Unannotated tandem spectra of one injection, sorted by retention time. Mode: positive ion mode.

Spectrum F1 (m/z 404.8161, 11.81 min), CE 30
91.592 100
336.803 37
90.832 37
116.080 36
163.589 35
93.521 33
91.597 33
230.654 32
85.201 28
124.456 28

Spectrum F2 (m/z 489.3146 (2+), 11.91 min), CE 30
89.061 100
133.086 89
91.594 16
124.081 15
73.029 14
330.057 13
177.112 12
455.977 11
102.068 11
714.887 10

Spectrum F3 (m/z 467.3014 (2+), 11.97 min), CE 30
89.061 100
133.086 85
177.112 35
124.081 17
87.045 12
80.055 11
91.594 9
73.029 8
134.089 8
90.064 7

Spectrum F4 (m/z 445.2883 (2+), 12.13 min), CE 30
89.061 100
133.086 99
177.113 28
91.590 14
80.055 13
87.044 12
203.129 12
124.080 11
111.118 11
90.064 11

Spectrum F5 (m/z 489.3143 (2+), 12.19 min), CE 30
89.061 100
133.086 81
91.591 40
177.113 22
87.045 18
221.136 10
378.664 10
161.166 10
336.048 10
73.029 10

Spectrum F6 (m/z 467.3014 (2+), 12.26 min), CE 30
89.061 100
133.086 73
177.112 23
91.592 20
102.068 20
87.044 10
80.056 9
73.029 8
221.139 6
798.467 6

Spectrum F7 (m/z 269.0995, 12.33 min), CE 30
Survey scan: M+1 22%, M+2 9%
269.100 100
241.069 6
122.925 6
184.970 6
112.950 4
77.088 3
69.071 3
56.942 3

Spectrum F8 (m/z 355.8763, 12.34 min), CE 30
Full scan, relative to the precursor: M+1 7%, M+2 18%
249.186 100
161.097 45
203.001 36
282.170 36

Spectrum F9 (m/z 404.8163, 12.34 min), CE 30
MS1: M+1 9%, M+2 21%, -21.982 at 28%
91.594 100
336.803 49
319.795 39
73.404 33
126.749 33
70.190 33
166.903 32
56.409 32
63.700 31
58.346 31

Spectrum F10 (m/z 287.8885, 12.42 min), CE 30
111.117 100
69.071 53
112.121 12
70.074 4
55.055 3
71.050 3
83.086 2

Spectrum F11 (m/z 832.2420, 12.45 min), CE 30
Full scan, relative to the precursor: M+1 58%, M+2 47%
299.061 100
355.071 93
91.058 88
775.542 63
239.095 58
642.656 52
543.861 49
118.153 49
271.052 48
698.447 48

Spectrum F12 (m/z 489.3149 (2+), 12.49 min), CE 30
89.061 100
133.086 69
177.112 20
91.595 15
91.590 13
221.139 13
149.116 10
87.045 9
155.100 8
188.489 8

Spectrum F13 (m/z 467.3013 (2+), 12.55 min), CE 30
89.061 100
133.086 88
177.113 24
336.806 18
385.797 15
422.805 14
80.055 12
87.045 11
73.029 11
102.068 10

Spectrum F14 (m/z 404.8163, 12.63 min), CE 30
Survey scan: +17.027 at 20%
336.804 100
83.954 92
269.004 85
337.284 83
313.219 79
187.972 76
102.018 71
80.987 69

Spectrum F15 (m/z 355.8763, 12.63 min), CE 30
249.185 100
177.091 48
322.874 40
177.073 38

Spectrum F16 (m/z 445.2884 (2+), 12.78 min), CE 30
89.061 100
133.086 81
91.592 34
177.113 27
102.068 19
73.029 14
706.917 11
716.596 11
591.350 10
80.055 10

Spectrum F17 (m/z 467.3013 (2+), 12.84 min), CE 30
89.060 100
133.086 73
91.593 23
177.112 22
102.068 16
73.029 12
80.055 11
149.118 10
283.176 8
805.127 7

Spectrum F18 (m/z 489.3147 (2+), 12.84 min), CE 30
89.061 100
133.086 79
91.594 36
177.112 33
87.045 14
73.029 13
80.055 12
199.126 12
589.458 10
124.081 10

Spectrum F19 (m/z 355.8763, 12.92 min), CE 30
249.186 100
161.097 68
327.246 39
174.916 38
260.986 38
120.111 33

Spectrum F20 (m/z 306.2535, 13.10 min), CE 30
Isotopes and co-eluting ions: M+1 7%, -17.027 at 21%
111.117 100
112.121 82
69.071 38
70.074 16
113.124 8
200.173 7
199.169 4
71.050 2
201.176 2

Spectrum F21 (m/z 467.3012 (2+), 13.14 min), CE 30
89.060 100
133.086 71
177.112 38
91.592 26
155.099 16
102.068 13
73.029 10
80.055 9
87.045 9
753.873 8

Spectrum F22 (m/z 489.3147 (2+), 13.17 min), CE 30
89.061 100
133.086 71
177.112 40
91.590 25
91.596 23
87.044 20
221.137 14
102.069 14
841.627 13
251.091 12

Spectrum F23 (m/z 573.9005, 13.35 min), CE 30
91.592 100
356.051 40
273.657 33
125.323 32
102.578 32
74.101 31
117.782 31
100.823 30
69.531 30
52.761 29

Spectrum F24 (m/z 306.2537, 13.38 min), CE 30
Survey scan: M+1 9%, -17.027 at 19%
111.117 100
112.121 81
69.071 38
70.074 16
113.124 8
200.173 8
199.170 3
71.050 3

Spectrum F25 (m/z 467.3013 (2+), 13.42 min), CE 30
89.061 100
133.086 86
177.113 36
91.592 22
124.081 15
102.068 12
87.044 8
73.029 7
155.100 7
131.071 7

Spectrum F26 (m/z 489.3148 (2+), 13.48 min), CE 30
89.061 100
133.086 84
177.113 38
91.594 33
80.055 17
87.045 17
73.029 12
102.068 11
373.675 8
158.232 8

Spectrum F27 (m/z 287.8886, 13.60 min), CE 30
111.117 100
69.071 54
112.121 12
70.074 4
71.050 3
55.055 3
199.169 2

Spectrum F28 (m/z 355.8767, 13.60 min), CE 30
249.185 100
91.591 63
161.097 54
90.977 45
91.596 42
215.743 35
83.829 33
75.422 32
59.380 30

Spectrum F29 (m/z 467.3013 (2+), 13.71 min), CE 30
89.061 100
133.086 74
177.112 33
87.045 20
91.592 18
102.068 16
73.029 15
124.081 15
80.055 10
146.095 9

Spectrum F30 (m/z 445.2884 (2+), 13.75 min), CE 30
89.060 100
133.086 79
91.592 36
177.112 34
102.068 27
124.081 17
80.055 14
73.029 13
353.983 10
194.726 9

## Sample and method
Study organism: Reticulitermes speratus
Mass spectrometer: Q Exactive
Sample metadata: isolate: QF_MT548; tissue: Queen food; organism: Reticulitermes speratus
Repository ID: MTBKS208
